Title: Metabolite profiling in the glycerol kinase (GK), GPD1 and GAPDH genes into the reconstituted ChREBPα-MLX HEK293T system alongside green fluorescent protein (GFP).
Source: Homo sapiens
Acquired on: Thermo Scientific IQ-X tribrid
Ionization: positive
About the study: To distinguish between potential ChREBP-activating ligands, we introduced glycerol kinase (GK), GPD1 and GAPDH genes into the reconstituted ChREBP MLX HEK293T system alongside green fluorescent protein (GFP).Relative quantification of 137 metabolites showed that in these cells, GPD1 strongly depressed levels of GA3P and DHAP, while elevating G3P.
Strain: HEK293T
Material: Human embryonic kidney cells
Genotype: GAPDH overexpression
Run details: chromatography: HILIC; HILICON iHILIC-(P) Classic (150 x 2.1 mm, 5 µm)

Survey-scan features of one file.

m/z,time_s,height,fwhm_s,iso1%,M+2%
542.691,913,2.3e5,8,-,-
482.753,913,1.5e5,9,-,-
422.751,913,1.3e5,9,-,-
384.795,913,1.3e5,9,-,-
544.754,913,1.2e5,11,-,-
444.797,913,1.2e5,9,-,-
606.754,913,1.1e5,9,-,-
544.690,913,1.1e5,8,-,-
262.856,913,1.0e5,11,-,-
160.909,913,1.0e5,12,-,-
582.684,913,8.8e4,8,-,-
164.898,913,8.5e4,11,-,-
160.908,913,7.5e4,9,-,-
766.648,913,7.4e4,8,-,-
664.629,913,7.3e4,6,-,-
704.648,913,6.6e4,6,-,-
666.692,913,6.1e4,8,-,-
604.692,913,6.0e4,8,-,-
506.734,913,5.8e4,9,-,-
726.630,913,5.7e4,6,-,-
484.752,913,5.6e4,9,-,-
728.692,913,5.4e4,8,-,-
256.861,913,5.4e4,11,-,-
546.752,913,5.1e4,9,-,-
850.631,913,4.7e4,6,-,-
346.839,913,4.7e4,9,-,-
866.604,913,4.6e4,6,-,-
608.753,913,4.3e4,6,-,-
788.630,913,4.2e4,6,-,-
94.926,913,4.2e4,6,-,-
768.647,913,4.1e4,6,-,-
666.628,913,4.0e4,6,-,-
764.586,913,3.7e4,8,-,-
804.604,913,3.5e4,6,-,-
584.708,913,3.5e4,8,-,-
644.646,913,3.4e4,6,-,-
728.628,913,3.3e4,6,-,-
260.858,914,4.9e5,11,-,-
398.771,914,2.9e5,9,-,-
356.779,914,2.4e5,9,-,-
476.719,914,1.9e5,9,-,-
360.815,914,1.8e5,9,-,-
558.665,914,1.4e5,9,-,-
520.709,914,1.4e5,9,-,-
460.771,914,1.4e5,9,-,-
560.728,914,1.2e5,8,-,-
644.710,914,1.1e5,9,-,-
400.769,914,1.0e5,9,-,-
582.710,914,7.4e4,9,-,-
302.810,914,7.2e4,9,-,-
782.622,914,7.2e4,8,-,-
478.717,914,6.7e4,9,-,-
362.813,914,6.6e4,9,-,-
744.666,914,6.5e4,8,-,-
176.866,914,6.2e4,8,-,-
560.663,914,6.1e4,8,-,-
682.665,914,5.9e4,9,-,-
176.883,914,5.7e4,12,-,-
522.707,914,5.7e4,9,-,-
620.666,914,5.6e4,8,-,-
720.622,914,5.6e4,8,-,-
742.604,914,5.2e4,8,-,-
220.865,914,5.1e4,9,-,-
598.657,914,5.0e4,6,-,-
322.858,914,4.8e4,11,-,-
462.770,914,4.7e4,8,-,-
658.621,914,4.5e4,8,-,-
646.708,914,4.4e4,8,-,-
784.621,914,3.9e4,8,-,-
680.603,914,3.6e4,8,-,-
684.664,914,3.4e4,8,-,-
276.832,916,6.1e5,9,-,-
234.840,916,2.7e5,9,-,-
138.920,916,2.4e5,14,-,-
436.727,916,2.0e5,9,-,-
376.789,916,2.0e5,9,-,-
278.830,916,1.7e5,9,-,-
180.872,916,1.6e5,11,-,-
414.745,916,1.3e5,9,-,-
498.727,916,1.1e5,8,-,-
372.753,916,1.0e5,9,-,-
622.728,916,8.8e4,11,-,-
536.683,916,8.7e4,9,-,-
660.684,916,8.7e4,9,-,-
438.725,916,7.9e4,9,-,-
492.693,916,7.8e4,9,-,-
378.787,916,7.3e4,9,-,-
574.639,916,6.4e4,8,-,-
576.701,916,6.2e4,8,-,-
338.833,916,6.1e4,9,-,-
598.684,916,5.6e4,9,-,-
416.743,916,5.4e4,8,-,-
562.726,916,5.2e4,9,-,-
514.701,916,5.2e4,8,-,-
318.784,916,4.8e4,8,-,-
494.691,916,4.6e4,9,-,-
760.640,916,4.4e4,8,-,-
662.683,916,4.3e4,8,-,-
624.726,916,4.2e4,9,-,-
98.926,916,4.1e4,14,-,-
500.725,916,3.9e4,9,-,-
140.918,916,3.9e4,12,-,-
798.596,916,3.8e4,8,-,-
576.637,916,3.8e4,8,-,-
600.682,916,3.6e4,8,-,-
698.640,916,3.5e4,8,-,-
578.700,916,3.4e4,8,-,-
762.638,916,3.4e4,6,-,-
636.640,916,3.3e4,8,-,-
236.839,916,3.2e4,8,-,-
370.755,917,2.3e5,9,-,-
476.745,917,8.2e4,8,-,-
176.868,917,8.1e4,11,-,-
176.867,917,7.5e4,12,-,-
452.701,917,4.8e4,8,-,-
638.702,917,4.8e4,8,-,-
478.743,917,3.9e4,8,-,-
538.681,917,3.6e4,9,-,-
676.657,917,3.6e4,8,-,-
736.596,917,3.2e4,8,-,-
172.920,922,3.4e4,13,-,-
132.077,925,4.1e5,8,-,-
128.954,927,5.6e5,7,-,-
168.946,927,1.3e5,8,-,-
250.892,927,1.0e5,7,-,-
234.918,927,6.9e4,10,-,-
290.885,927,5.9e4,8,-,-
162.113,927,4.7e4,8,-,-
168.066,933,3.5e4,161,-,-
124.087,935,8.5e4,164,-,-
218.187,935,3.3e4,59,-,-
128.954,938,4.5e5,7,-,-
144.982,938,1.1e5,164,-,-
168.946,938,9.3e4,7,-,-
290.885,938,5.4e4,7,-,-
132.102,942,1.3e5,167,-,-
125.071,942,8.0e4,163,-,-
208.170,943,1.4e5,164,-,-
128.954,945,2.7e5,7,-,-
184.074,945,2.1e5,7,-,-
90.055,945,1.4e5,164,-,-
104.107,945,1.1e5,158,-,-
162.113,945,7.9e4,7,-,-
147.077,945,6.2e4,26,-,-
129.066,945,5.6e4,163,-,-
250.082,945,4.9e4,109,-,-
258.111,945,3.6e4,8,-,-
123.055,948,4.9e5,166,-,-
199.181,951,2.9e5,164,-,-
198.209,951,4.8e4,161,-,-
289.238,953,1.6e5,164,-,-
146.981,953,4.7e4,164,-,-
172.153,955,5.7e4,167,-,-
81.045,955,5.4e4,166,-,-
162.113,956,4.4e4,7,-,-
128.954,961,2.9e5,7,-,-
168.946,961,6.7e4,7,-,-
279.094,961,5.7e4,161,-,-
132.077,966,5.3e5,11,-,-
128.954,968,4.0e5,10,-,-
168.946,968,8.5e4,10,-,-
234.918,968,6.9e4,16,-,-
250.892,968,6.6e4,10,-,-
274.911,968,4.1e4,16,-,-
290.885,968,4.1e4,10,-,-
266.056,969,1.0e5,101,-,-
171.149,974,6.2e5,164,-,-
171.138,974,1.4e5,164,-,-
119.090,974,6.4e4,161,-,-
308.092,976,4.8e4,158,14,-
128.954,982,5.8e5,7,-,-
168.946,982,1.5e5,7,-,-
250.892,982,7.5e4,7,-,-
290.885,982,6.3e4,7,-,-
100.112,984,6.2e4,158,-,-
72.081,984,5.4e4,163,-,-
146.081,989,3.4e4,163,-,-
306.264,992,4.4e4,163,-,-
120.066,995,1.8e5,163,-,-
88.112,997,1.2e5,161,-,-
158.154,1000,7.3e4,163,-,-
200.184,1000,3.6e4,164,-,-
128.954,1002,1.8e5,7,-,-
70.065,1002,3.5e4,164,-,-
88.076,1003,1.3e5,160,6,-
212.165,1005,9.2e4,158,-,-
112.087,1005,6.3e4,161,-,-
226.144,1005,4.0e4,158,-,-
104.071,1007,2.9e5,158,-,-
102.128,1007,1.7e5,161,-,-
99.055,1012,1.2e5,161,-,-
96.045,1013,4.0e4,163,-,-
114.055,1023,3.5e4,158,-,-
202.181,1031,8.6e4,163,-,-
194.118,1033,8.5e4,163,-,-
114.068,1033,4.5e4,16,-,-
74.098,1033,3.8e4,7,-,-
118.088,1033,3.3e4,28,-,-
128.071,1038,1.5e5,163,-,-
95.061,1039,9.5e4,160,-,-
239.139,1044,1.0e5,153,14,-
190.108,1046,3.4e4,155,-,-
166.087,1051,5.8e4,164,-,-
123.041,1054,1.1e5,153,-,-
152.022,1054,4.4e4,153,-,-
149.024,1056,5.6e4,160,-,-
155.155,1059,4.5e4,164,-,-
279.160,1059,4.3e4,158,18,-
159.077,1061,4.9e4,160,-,-
163.133,1061,4.8e4,164,10,-
172.116,1061,3.9e4,158,-,-
84.081,1061,3.8e4,164,-,-
214.091,1067,6.0e4,156,8,-
250.051,1069,1.8e5,167,-,-
102.055,1069,5.2e4,164,-,-
310.202,1069,5.1e4,155,-,-
97.991,1069,3.7e4,155,-,-
171.113,1070,4.5e5,158,-,-
194.154,1070,6.8e4,156,14,-
287.245,1070,5.8e4,29,-,-
126.055,1070,4.8e4,164,-,-
113.071,1070,3.3e4,163,-,-
194.085,1072,1.1e5,153,-,-
371.316,1072,7.1e4,161,-,-
135.102,1072,5.3e4,163,-,-
86.060,1072,4.9e4,163,-,-
130.086,1072,4.9e4,163,-,-
85.076,1072,4.0e4,75,-,-
101.071,1074,5.2e4,160,-,-
136.062,1075,2.7e5,163,6,-
128.954,1075,1.6e5,7,-,-
146.165,1075,1.3e5,163,-,-
98.071,1075,7.6e4,54,-,-
117.074,1075,4.7e4,164,-,-
284.197,1077,3.5e4,124,-,-
103.087,1078,4.0e4,68,-,-
